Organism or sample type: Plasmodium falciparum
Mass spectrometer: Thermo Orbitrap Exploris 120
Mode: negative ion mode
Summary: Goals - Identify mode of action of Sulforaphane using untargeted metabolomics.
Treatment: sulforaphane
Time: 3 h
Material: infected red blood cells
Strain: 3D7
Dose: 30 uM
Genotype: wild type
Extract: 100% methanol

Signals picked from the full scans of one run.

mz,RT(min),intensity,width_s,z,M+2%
674.797,12.70,1.0e5,15,-,-
872.071,12.70,7.1e4,8,-,-
754.417,12.71,2.6e5,53,-,-
944.689,12.71,1.4e5,20,-,-
858.731,12.71,9.1e4,29,-,-
190.944,12.73,1.2e5,36,-,-
932.695,12.73,1.1e5,37,-,-
228.922,12.73,8.2e4,26,-,-
866.716,12.74,2.8e5,49,-,-
830.737,12.74,1.7e5,16,-,-
580.813,12.74,1.5e5,12,-,-
984.675,12.74,1.4e5,16,-,-
992.690,12.74,1.3e5,7,-,-
316.060,12.74,1.3e5,11,-,-
851.404,12.74,7.4e4,14,-,-
246.942,12.76,3.4e5,33,-,-
560.316,12.76,2.5e5,42,-,-
931.191,12.76,1.9e5,14,-,-
780.763,12.76,1.4e5,40,-,-
888.041,12.76,1.3e5,44,-,-
708.271,12.76,8.3e4,20,-,-
993.923,12.76,7.6e4,7,-,-
527.330,12.76,7.3e4,10,-,-
140.982,12.76,7.1e4,10,-,-
402.872,12.77,3.5e5,34,-,-
683.773,12.77,2.1e5,51,-,-
864.718,12.77,2.0e5,56,1,-
643.797,12.77,1.9e5,18,-,-
314.918,12.77,1.6e5,20,-,-
931.358,12.77,1.4e5,25,3,-
211.953,12.77,1.1e5,30,-,-
286.891,12.77,8.2e4,36,-,-
468.855,12.77,7.7e4,39,-,-
930.941,12.77,7.3e4,8,-,-
706.781,12.77,7.0e4,14,-,-
779.758,12.77,6.8e4,5,-,-
335.899,12.79,6.4e5,36,-,-
401.369,12.79,5.7e5,37,-,-
825.728,12.79,4.7e5,50,-,-
707.770,12.79,3.9e5,35,-,-
611.145,12.79,2.7e5,12,-,-
739.760,12.79,2.5e5,57,-,-
378.886,12.79,1.8e5,21,-,-
774.749,12.79,1.7e5,14,-,-
909.368,12.79,1.6e5,13,-,-
400.885,12.79,1.4e5,20,-,-
362.891,12.79,1.1e5,35,-,-
588.835,12.79,1.0e5,36,-,-
168.973,12.79,9.7e4,34,-,-
454.352,12.79,9.0e4,31,-,-
655.109,12.79,7.7e4,8,-,-
350.040,12.79,7.7e4,10,-,-
901.381,12.79,7.4e4,9,-,-
244.963,12.79,6.9e4,26,-,-
305.069,12.81,3.3e5,12,2,-
313.918,12.81,2.1e5,35,-,-
269.928,12.81,1.9e5,36,-,-
898.205,12.81,1.8e5,41,2,-
878.710,12.81,1.2e5,33,-,-
958.683,12.81,1.1e5,36,-,-
269.958,12.81,1.1e5,31,-,-
816.084,12.81,1.1e5,35,-,-
1015.332,12.81,1.0e5,37,-,-
103.411,12.81,9.7e4,51,-,-
303.909,12.81,9.6e4,25,-,-
973.182,12.81,9.5e4,14,-,-
271.228,12.81,8.2e4,23,-,-
803.745,12.81,6.6e4,12,-,-
227.948,12.82,3.4e5,36,-,-
972.680,12.82,2.2e5,49,-,-
825.227,12.82,2.1e5,50,-,-
860.381,12.82,2.1e5,26,-,-
228.926,12.82,1.9e5,37,-,-
296.908,12.82,1.7e5,32,-,-
633.127,12.82,1.5e5,11,-,-
1037.155,12.82,1.3e5,34,2,-
914.199,12.82,1.2e5,38,-,-
904.199,12.82,9.7e4,47,-,-
225.125,12.82,7.4e4,16,-,-
440.886,12.82,6.9e4,21,-,-
315.402,12.82,6.6e4,12,-,-
314.900,12.84,6.8e5,30,-,-
348.387,12.84,6.0e5,37,2,-
484.850,12.84,4.8e5,33,-,-
526.828,12.84,4.6e5,54,-,-
749.761,12.84,3.1e5,47,-,-
772.245,12.84,3.1e5,48,-,-
855.726,12.84,1.9e5,57,-,-
833.744,12.84,1.5e5,20,-,-
124.002,12.84,1.4e5,16,-,-
514.334,12.84,1.3e5,41,-,-
505.848,12.84,1.3e5,28,-,-
99.006,12.84,1.3e5,40,-,-
270.929,12.84,1.2e5,31,-,-
939.707,12.84,1.2e5,53,-,-
752.768,12.84,1.0e5,17,-,-
914.719,12.84,1.0e5,24,-,-
164.964,12.84,1.0e5,37,-,-
900.064,12.84,1.0e5,5,-,-
866.058,12.84,9.7e4,29,-,-
102.990,12.84,9.6e4,45,-,-
96.988,12.85,6.7e5,42,-,-
187.955,12.85,5.6e5,37,-,-
272.922,12.85,4.5e5,34,-,-
979.342,12.85,4.0e5,39,-,-
116.929,12.85,3.5e5,5,-,-
613.298,12.85,3.4e5,47,-,-
336.900,12.85,3.2e5,36,-,-
343.896,12.85,2.8e5,23,-,-
813.734,12.85,2.7e5,52,-,-
931.024,12.85,2.3e5,6,-,-
961.690,12.85,1.9e5,9,-,-
896.036,12.85,1.9e5,5,-,-
754.751,12.85,1.7e5,36,-,-
874.046,12.85,1.7e5,43,-,-
190.955,12.85,1.7e5,32,-,-
147.963,12.85,1.7e5,31,-,-
1010.163,12.85,1.6e5,15,-,-
724.773,12.85,1.5e5,18,-,-
124.972,12.85,1.3e5,23,-,-
980.012,12.85,1.1e5,13,-,-
909.709,12.85,9.6e4,48,-,-
985.331,12.85,9.4e4,9,-,-
727.779,12.85,9.3e4,27,-,-
692.782,12.85,8.5e4,51,-,-
81.991,12.85,7.1e4,16,-,-
971.691,12.85,7.0e4,9,-,-
838.056,12.87,5.9e5,49,-,-
453.850,12.87,5.6e5,37,-,-
368.383,12.87,4.8e5,32,-,-
310.935,12.87,4.4e5,34,-,-
416.899,12.87,3.3e5,30,-,-
237.932,12.87,2.7e5,27,-,-
601.806,12.87,2.5e5,46,-,-
482.871,12.87,2.2e5,31,-,-
767.751,12.87,1.9e5,25,-,-
508.837,12.87,1.8e5,26,-,-
614.801,12.87,1.8e5,33,-,-
852.719,12.87,1.8e5,38,-,-
810.071,12.87,1.7e5,19,-,-
967.179,12.87,1.7e5,10,-,-
760.095,12.87,1.4e5,20,-,-
548.829,12.87,1.1e5,31,-,-
181.009,12.87,1.1e5,37,-,-
872.071,12.87,1.0e5,14,-,-
383.889,12.87,9.7e4,27,-,-
208.954,12.87,9.6e4,40,-,-
951.356,12.87,8.3e4,16,-,-
1015.673,12.87,7.7e4,47,-,-
1003.667,12.88,3.6e5,56,-,-
826.730,12.88,1.8e5,30,-,-
993.671,12.88,1.7e5,26,-,-
845.392,12.88,1.4e5,36,-,-
928.059,12.88,1.0e5,9,-,-
571.820,12.88,6.7e4,17,-,-
732.091,12.90,5.1e5,55,-,-
666.280,12.90,4.0e5,49,2,-
984.173,12.90,2.3e5,50,-,-
825.060,12.90,2.2e5,26,3,-
165.973,12.90,1.8e5,37,-,-
732.760,12.90,1.6e5,8,-,-
844.077,12.90,1.4e5,19,-,-
1004.170,12.90,1.2e5,23,-,-
334.907,12.90,1.2e5,23,-,-
788.423,12.90,9.4e4,16,-,-
831.072,12.90,9.0e4,9,-,-
907.392,12.90,8.7e4,18,-,-
84.991,12.90,7.5e4,38,-,-
860.047,12.91,6.3e5,52,-,-
194.906,12.91,5.5e5,8,-,-
145.983,12.91,4.6e5,45,-,-
480.853,12.91,3.5e5,35,-,-
719.263,12.91,3.4e5,49,2,-
970.681,12.91,2.8e5,47,-,-
792.240,12.91,2.5e5,49,-,-
789.738,12.91,2.3e5,44,-,-
590.815,12.91,2.1e5,28,-,-
633.795,12.91,2.0e5,37,-,-
228.938,12.91,1.9e5,26,-,-
580.312,12.91,1.9e5,24,-,-
1014.998,12.91,1.7e5,31,-,-
560.816,12.91,1.4e5,32,-,-
402.883,12.91,1.2e5,19,-,-
747.089,12.91,1.1e5,17,-,-
408.883,12.91,1.1e5,26,-,-
163.963,12.91,1.1e5,26,-,-
186.972,12.91,1.1e5,45,-,-
335.398,12.91,1.0e5,24,-,-
983.922,12.91,1.0e5,36,-,-
356.904,12.91,8.4e4,37,-,-
967.432,12.91,8.1e4,7,-,-
935.386,12.91,6.9e4,14,-,-
399.884,12.93,4.2e5,34,-,-
507.836,12.93,3.2e5,31,-,-
895.702,12.93,2.5e5,24,-,-
465.856,12.93,2.4e5,24,-,-
817.398,12.93,2.1e5,16,-,-
772.745,12.93,2.1e5,39,-,-
547.828,12.93,2.0e5,37,-,-
256.927,12.93,1.8e5,37,-,-
951.687,12.93,1.6e5,30,-,-
91.637,12.93,1.6e5,55,-,-
207.953,12.93,1.5e5,28,-,-
296.919,12.93,1.4e5,36,-,-
242.948,12.93,1.2e5,27,-,-
683.440,12.94,7.1e5,51,-,-
204.971,12.94,6.9e5,36,-,-
359.891,12.94,6.2e5,33,-,-
873.378,12.94,5.5e5,51,-,-
277.925,12.94,5.4e5,35,-,-
654.788,12.94,5.1e5,63,-,-
270.942,12.94,5.0e5,37,-,-
253.927,12.94,4.7e5,30,-,-
944.020,12.94,4.0e5,50,-,-
171.960,12.94,3.9e5,32,-,-
376.907,12.94,3.7e5,33,-,-
803.069,12.94,2.2e5,22,-,-
873.714,12.94,2.0e5,18,-,-
746.755,12.94,1.8e5,42,-,-
295.405,12.94,1.8e5,31,-,-
1020.162,12.94,1.5e5,16,-,-
782.077,12.94,1.4e5,20,-,-
1002.001,12.94,1.3e5,45,-,-
966.678,12.94,1.3e5,18,-,-
653.796,12.94,1.3e5,37,-,-
449.861,12.94,1.2e5,20,-,-
567.830,12.94,1.2e5,7,-,-
154.994,12.94,1.1e5,27,-,-
489.853,12.94,1.0e5,40,-,-
930.941,12.94,7.8e4,4,-,-
726.776,12.94,7.4e4,10,-,-
894.053,12.94,7.2e4,12,-,-
689.452,12.94,6.7e4,27,-,-
789.404,12.96,6.7e5,58,-,-
1014.670,12.96,5.8e5,54,-,-
182.989,12.96,4.4e5,42,-,-
758.754,12.96,4.2e5,47,-,-
295.907,12.96,4.2e5,38,-,-
966.011,12.96,4.1e5,47,-,-
633.294,12.96,3.1e5,50,-,-
792.741,12.96,1.5e5,46,-,-
400.850,12.96,1.2e5,15,-,-
164.978,12.96,9.6e4,39,-,-
879.398,12.96,8.8e4,25,-,-
129.092,12.96,7.2e4,14,-,-
76.198,12.96,7.0e4,49,-,-
897.703,12.97,6.9e5,58,-,-
802.737,12.97,6.6e5,54,-,-
1001.332,12.97,3.3e5,51,-,-
686.276,12.97,3.0e5,42,2,-
878.209,12.97,2.2e5,19,-,-
228.924,12.97,2.2e5,34,-,-
1001.667,12.97,1.6e5,16,-,-
880.714,12.97,1.1e5,36,-,-
895.368,12.99,5.4e5,39,-,-
918.710,12.99,7.9e4,29,-,-
232.925,12.99,7.7e4,32,-,-
93.001,12.99,7.0e4,10,-,-
928.060,13.00,1.1e5,12,-,-
900.065,13.00,9.3e4,16,-,-
93.021,13.00,9.3e4,19,-,-
73.976,13.00,8.3e4,61,-,-
970.709,13.02,1.2e5,17,-,-
309.951,13.02,8.1e4,10,-,-
440.851,13.02,8.1e4,7,-,-
1020.658,13.02,7.3e4,11,-,-
838.725,13.03,1.8e5,17,-,-
739.428,13.03,1.7e5,16,-,-
919.698,13.03,1.7e5,54,-,-
684.108,13.03,1.5e5,42,-,-
790.072,13.03,1.5e5,26,-,-
711.433,13.03,1.2e5,41,-,-
795.415,13.03,1.2e5,31,-,-
993.922,13.03,1.1e5,15,-,-
769.770,13.03,1.1e5,26,-,-
822.752,13.03,1.1e5,49,-,-
522.864,13.03,1.0e5,34,-,-
771.251,13.03,6.7e4,6,-,-
121.041,13.05,2.4e5,57,-,-
719.095,13.05,1.9e5,42,-,-
803.404,13.05,1.5e5,16,-,-
860.716,13.05,1.5e5,36,-,-
940.689,13.05,1.3e5,54,-,-
928.717,13.05,1.1e5,22,-,-
1025.663,13.05,1.1e5,15,-,-
1020.412,13.05,7.8e4,6,-,-
676.112,13.05,7.8e4,26,-,-
967.015,13.05,7.5e4,6,-,-
864.744,13.05,7.3e4,5,-,-
119.035,13.05,6.8e4,20,-,-
1004.669,13.06,1.1e5,32,-,-
886.727,13.08,1.6e5,11,-,-
823.410,13.08,1.6e5,22,-,-
704.106,13.08,1.4e5,27,-,-
951.357,13.08,9.9e4,10,-,-
930.940,13.08,8.4e4,8,-,-
998.662,13.08,8.3e4,38,-,-
759.761,13.08,7.7e4,27,-,-
698.273,13.08,6.8e4,21,-,-
92.022,13.08,6.8e4,8,-,-
950.685,13.09,4.7e5,57,-,-
739.258,13.09,2.7e5,55,-,-
661.449,13.09,1.0e5,36,-,-
916.035,13.09,9.4e4,35,-,-
887.708,13.09,7.6e4,13,-,-
760.752,13.11,2.6e5,57,-,-
845.222,13.11,2.0e5,45,-,-
951.187,13.11,1.4e5,19,-,-
719.429,13.11,1.2e5,22,-,-
788.089,13.11,1.0e5,49,-,-
940.941,13.11,7.5e4,18,-,-
732.426,13.12,1.8e5,24,-,-
944.689,13.12,1.1e5,35,-,-
93.034,13.12,7.1e4,92,-,-
964.695,13.12,6.7e4,6,-,-
767.413,13.14,5.4e5,54,-,-
979.673,13.14,1.6e5,54,-,-
699.479,13.14,7.7e4,19,-,-
907.392,13.14,7.4e4,11,-,-
673.795,13.14,7.4e4,15,-,-
865.726,13.14,6.8e4,19,-,-
105.936,13.16,1.8e5,92,-,-
966.346,13.16,1.5e5,17,-,-
241.012,13.16,9.4e4,11,-,-
1010.665,13.16,9.0e4,22,-,-
261.073,13.16,7.5e4,12,-,-
696.771,13.17,2.8e5,52,-,-
655.290,13.17,1.3e5,28,2,-
305.249,13.17,7.0e4,231,-,-
957.181,13.19,1.5e5,47,-,-
985.331,13.19,7.8e4,26,-,-
811.736,13.19,6.6e4,5,-,-
942.714,13.20,7.9e4,20,-,-
858.732,13.20,7.5e4,14,-,-
247.057,13.20,7.3e4,13,-,-
473.311,13.20,7.2e4,86,-,-
697.105,13.22,9.5e4,18,-,-
929.706,13.22,7.6e4,12,-,-
706.780,13.22,6.5e4,23,-,-
873.712,13.23,1.3e5,18,-,-
906.734,13.23,8.1e4,10,-,-
716.090,13.23,7.5e4,26,-,-
928.019,13.23,7.3e4,8,-,-
986.678,13.23,6.7e4,11,-,-
944.355,13.25,1.8e5,42,-,-
836.749,13.25,8.1e4,15,-,-
866.059,13.25,7.7e4,17,-,-
967.432,13.25,6.8e4,5,-,-
923.362,13.26,1.5e5,12,-,-
107.934,13.26,1.0e5,72,-,-
957.682,13.26,7.6e4,16,-,-
838.391,13.28,2.0e5,37,-,-
922.047,13.29,8.0e4,14,-,-
959.669,13.31,9.0e4,26,-,-
963.340,13.31,8.7e4,29,-,-
817.732,13.31,7.5e4,11,-,-
754.082,13.32,6.2e5,57,-,-
822.054,13.32,1.8e5,24,-,-
768.082,13.34,1.1e5,49,-,-
928.687,13.35,7.4e4,20,-,-
738.081,13.37,1.3e5,24,-,-
569.265,13.37,9.9e4,9,-,-
192.911,13.37,8.2e4,9,-,-
892.698,13.38,1.2e5,7,-,-
205.160,13.38,9.2e4,134,-,-
1020.654,13.38,8.5e4,23,-,-
727.780,13.38,6.9e4,7,-,-
992.689,13.38,6.5e4,8,-,-
642.278,13.40,6.6e4,18,-,-
195.906,13.41,2.3e5,5,-,-
272.883,13.41,1.7e5,10,-,-
808.723,13.41,1.3e5,27,-,-
928.019,13.41,7.6e4,16,-,-
769.770,13.41,7.4e4,16,-,-
702.759,13.43,1.6e5,18,-,-
667.438,13.43,8.2e4,47,-,-
125.899,13.43,7.8e4,60,-,-
125.900,13.44,1.1e5,47,-,-
950.009,13.44,9.1e4,32,-,-
926.682,13.49,9.0e4,26,-,-
822.723,13.52,8.0e4,7,-,-
767.735,13.54,1.3e5,22,1,-
323.883,13.55,1.5e5,24,-,-
988.648,13.57,1.6e5,25,-,-
429.847,13.57,1.4e5,19,-,-
556.806,13.57,7.2e4,22,-,-
462.849,13.57,7.0e4,21,-,-
588.794,13.58,1.9e5,26,-,-
670.755,13.58,1.8e5,19,-,-
356.885,13.58,7.7e4,20,-,-
542.809,13.58,7.3e4,40,-,-
715.754,13.58,6.5e4,15,-,-
396.861,13.60,3.1e5,20,-,-
449.843,13.60,2.7e5,21,-,-
966.661,13.60,9.2e4,20,-,-
495.835,13.60,9.0e4,12,-,-
736.746,13.60,8.4e4,23,-,-
376.865,13.61,2.6e5,24,-,-
555.808,13.61,2.3e5,28,-,-
648.773,13.61,8.0e4,16,-,-
